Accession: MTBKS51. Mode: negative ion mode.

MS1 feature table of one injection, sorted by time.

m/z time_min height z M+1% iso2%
1338.978 17.27 2.9e1 - - -
986.773 17.27 2.7e1 - - -
1028.818 17.27 2.5e1 - - -
831.623 17.28 6.2e1 - - -
438.355 17.28 4.4e1 - - -
1152.859 17.28 4.1e1 - - -
832.599 17.28 4.1e1 - - -
1353.030 17.28 3.5e1 - - -
655.515 17.28 2.7e1 - - -
1193.844 17.28 2.3e1 - - -
600.388 17.28 2.2e1 - - -
763.574 17.28 5.3e1 - - -
1116.825 17.28 3.4e1 - - -
1155.846 17.29 4.5e1 - - -
776.578 17.29 3.1e1 - - -
1011.782 17.30 6.5e1 - - -
1132.847 17.30 5.5e1 - - -
691.520 17.30 4.9e1 - - -
890.669 17.30 2.4e1 - - -
719.491 17.30 2.4e1 - - -
1441.988 17.30 2.2e1 - - -
874.676 17.31 3.7e1 - - -
1033.784 17.32 5.4e1 1 103 -
1051.801 17.32 4.6e1 - - -
759.625 17.32 3.9e1 - - -
613.444 17.32 3.7e1 - - -
704.485 17.32 3.4e1 - - -
263.171 17.32 1.9e1 - - -
899.675 17.33 6.0e1 1 73 -
1175.864 17.33 4.6e1 1 87 -
529.439 17.33 4.3e1 - - -
627.443 17.33 3.8e1 - - -
1009.778 17.33 3.1e1 - - -
829.460 17.33 2.9e1 - - -
713.502 17.33 2.8e1 - - -
872.690 17.33 2.6e1 - - -
926.253 17.33 2.3e1 - - -
656.508 17.33 2.0e1 - - -
1354.040 17.33 1.8e1 - - -
685.514 17.34 6.2e1 - - -
615.466 17.34 2.8e1 - - -
1104.854 17.34 6.3e1 - - -
909.747 17.34 6.1e1 - - -
831.610 17.34 5.5e1 - - -
1101.824 17.34 5.1e1 - - -
1005.754 17.34 5.1e1 - - -
1138.848 17.34 4.7e1 - - -
727.507 17.34 3.8e1 - - -
1156.846 17.34 3.4e1 - - -
1205.794 17.34 2.6e1 - - -
1029.787 17.34 2.2e1 - - -
984.798 17.35 6.0e1 - - -
773.593 17.35 5.4e1 - - -
1157.842 17.35 4.8e1 - - -
1169.852 17.35 3.7e1 - - -
1295.912 17.35 2.6e1 - - -
1268.912 17.35 2.5e1 - - -
125.934 17.36 1.8e1 - - -
1155.830 17.37 4.4e1 - - -
1020.785 17.37 3.0e1 - - -
136.898 17.37 3.0e1 - - -
485.289 17.38 4.5e1 - - -
925.700 17.38 4.4e1 1 80 -
1160.848 17.38 3.2e1 - - -
941.750 17.38 2.9e1 - - -
1145.861 17.39 6.0e1 - - -
1129.832 17.39 5.5e1 - - -
1197.911 17.39 5.3e1 - - -
599.380 17.39 5.1e1 - - -
1014.811 17.39 5.1e1 - - -
931.699 17.39 4.5e1 - - -
1165.869 17.39 4.2e1 - - -
1008.776 17.39 3.6e1 - - -
801.600 17.39 3.5e1 - - -
1010.763 17.39 2.8e1 - - -
1114.801 17.39 2.1e1 - - -
1083.826 17.39 1.9e1 - - -
1163.851 17.39 5.5e1 - - -
1102.830 17.39 4.2e1 - - -
871.671 17.39 3.1e1 - - -
1178.862 17.39 2.3e1 - - -
1012.786 17.40 6.3e1 - - -
725.556 17.40 5.7e1 - - -
885.691 17.40 5.2e1 - - -
571.400 17.40 3.8e1 - - -
1113.821 17.40 3.3e1 - - -
395.261 17.40 3.2e1 - - -
468.353 17.40 1.6e1 - - -
881.719 17.41 6.4e1 - - -
1034.769 17.41 6.2e1 - - -
806.624 17.41 5.8e1 1 69 -
943.721 17.41 5.7e1 - - -
1195.871 17.41 5.0e1 - - -
1101.845 17.41 5.0e1 - - -
1253.896 17.41 4.6e1 - - -
1198.915 17.41 3.3e1 - - -
1159.852 17.41 3.2e1 - - -
957.722 17.41 2.8e1 1 92 -
1439.019 17.41 2.5e1 - - -
713.180 17.41 2.4e1 3 180 -
1168.857 17.41 2.4e1 - - -
1225.894 17.42 6.4e1 - - -
899.693 17.42 6.4e1 - - -
481.338 17.42 6.3e1 - - -
1151.861 17.42 6.2e1 - - -
847.635 17.42 5.2e1 - - -
911.709 17.42 3.8e1 - - -
967.765 17.42 3.6e1 - - -
932.676 17.42 3.2e1 - - -
1025.772 17.42 2.7e1 - - -
776.607 17.42 1.9e1 - - -
1153.844 17.43 5.4e1 - - -
817.554 17.43 5.3e1 - - -
1132.870 17.43 4.6e1 - - -
1210.888 17.43 3.0e1 - - -
913.687 17.44 4.5e1 - - -
1182.832 17.44 3.2e1 - - -
1172.843 17.44 2.9e1 - - -
1353.013 17.44 2.7e1 - - -
904.693 17.45 3.8e1 - - -
1187.858 17.45 2.2e1 - - -
985.798 17.45 6.3e1 - - -
1007.754 17.45 5.1e1 - - -
1209.889 17.45 4.5e1 - - -
941.723 17.45 4.2e1 - - -
1227.880 17.45 4.2e1 - - -
1037.790 17.45 3.8e1 - - -
1062.783 17.45 3.0e1 - - -
1351.977 17.45 2.7e1 - - -
875.685 17.45 2.6e1 - - -
1155.844 17.46 4.6e1 - - -
995.779 17.46 4.2e1 1 93 -
980.801 17.47 4.6e1 - - -
144.923 17.47 3.7e1 - - -
1129.857 17.47 3.7e1 - - -
944.701 17.47 2.9e1 - - -
1075.802 17.47 2.5e1 - - -
656.504 17.47 1.9e1 - - -
889.678 17.48 6.0e1 - - -
919.687 17.48 5.9e1 - - -
981.786 17.48 4.0e1 - - -
1006.765 17.48 3.9e1 - - -
1154.817 17.48 3.3e1 - - -
986.811 17.48 3.2e1 - - -
1140.853 17.48 3.0e1 - - -
1442.022 17.48 2.3e1 - - -
1240.905 17.49 5.7e1 1 60 -
846.612 17.49 5.5e1 - - -
1181.853 17.49 4.4e1 - - -
971.750 17.49 3.3e1 - - -
438.343 17.49 2.9e1 - - -
783.458 17.49 2.5e1 - - -
1009.783 17.49 2.5e1 - - -
1297.969 17.49 2.2e1 - - -
468.336 17.49 1.8e1 - - -
1035.761 17.50 5.1e1 - - -
1253.907 17.50 4.4e1 - - -
627.446 17.50 4.4e1 - - -
1094.872 17.50 5.8e1 - - -
1197.904 17.50 5.2e1 - - -
1227.904 17.50 4.3e1 - - -
910.750 17.50 3.8e1 - - -
277.220 17.50 3.6e1 - - -
1183.810 17.50 2.8e1 - - -
921.695 17.50 2.6e1 - - -
1239.892 17.51 5.1e1 - - -
924.709 17.51 3.8e1 - - -
1256.929 17.51 2.1e1 - - -
1269.939 17.51 1.9e1 - - -
1159.811 17.52 3.8e1 - - -
527.457 17.52 3.2e1 - - -
1223.854 17.52 2.8e1 - - -
761.594 17.52 2.5e1 - - -
1117.834 17.53 5.9e1 - - -
1116.828 17.53 4.3e1 - - -
1048.788 17.53 3.4e1 - - -
1169.820 17.53 2.8e1 - - -
395.264 17.53 2.8e1 - - -
1164.845 17.53 2.6e1 - - -
1145.851 17.54 5.7e1 - - -
900.662 17.54 4.2e1 - - -
1086.810 17.54 1.9e1 - - -
882.721 17.55 6.1e1 - - -
1066.798 17.55 5.5e1 - - -
136.895 17.55 3.1e1 - - -
263.166 17.55 2.2e1 - - -
1441.035 17.56 4.7e1 - - -
932.700 17.56 3.5e1 - - -
395.255 17.56 2.4e1 - - -
716.513 17.56 2.2e1 - - -
199.852 17.56 4.2e1 - - -
730.558 17.57 6.5e1 - - -
967.780 17.57 5.5e1 - - -
1001.807 17.57 5.0e1 - - -
1047.794 17.57 4.2e1 - - -
1069.798 17.57 2.2e1 - - -
831.624 17.58 5.0e1 - - -
1052.732 17.58 3.4e1 - - -
1073.765 17.58 2.4e1 - - -
930.713 17.59 6.0e1 - - -
